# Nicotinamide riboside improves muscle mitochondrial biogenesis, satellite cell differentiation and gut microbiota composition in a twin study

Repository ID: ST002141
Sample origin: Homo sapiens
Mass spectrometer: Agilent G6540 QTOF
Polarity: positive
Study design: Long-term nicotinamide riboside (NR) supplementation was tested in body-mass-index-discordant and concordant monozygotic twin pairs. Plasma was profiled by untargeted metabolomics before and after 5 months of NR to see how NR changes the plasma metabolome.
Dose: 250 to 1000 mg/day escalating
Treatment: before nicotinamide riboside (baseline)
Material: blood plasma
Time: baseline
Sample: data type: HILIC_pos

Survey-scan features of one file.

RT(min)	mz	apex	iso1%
0.60	155.118	5.9e3	-
0.60	220.147	4.9e3	-
0.60	210.222	4.6e3	-
0.60	776.538	4.5e3	46
0.60	158.118	4.3e3	-
0.61	333.145	2.1e4	22
0.61	349.139	6.3e3	-
0.62	284.170	1.2e4	-
0.62	267.144	1.0e4	-
0.62	132.102	3.4e3	-
0.63	177.103	9.1e5	10
0.63	460.276	1.7e4	-
0.63	839.549	4.4e3	-
0.64	665.246	3.4e4	38
0.64	144.102	3.2e4	5
0.64	663.454	1.7e4	50
0.64	586.273	1.2e4	21
0.64	166.159	7.8e3	-
0.64	144.175	6.5e3	-
0.64	141.103	3.6e3	-
0.64	184.206	3.1e3	-
0.64	154.087	2.8e3	-
0.65	874.668	1.0e4	49
0.65	876.684	9.0e3	59
0.65	228.232	6.7e3	26
0.65	872.652	6.0e3	60
0.65	538.484	5.8e3	-
0.65	878.699	4.9e3	-
0.65	169.098	4.5e3	-
0.65	510.452	3.4e3	-
0.66	818.607	1.8e5	48
0.66	790.575	1.0e5	51
0.66	816.591	3.6e4	50
0.66	854.570	3.4e4	51
0.66	848.652	2.2e4	48
0.66	856.583	2.1e4	44
0.66	850.668	2.0e4	45
0.66	846.637	1.8e4	-
0.66	100.075	1.4e4	-
0.66	858.598	1.3e4	52
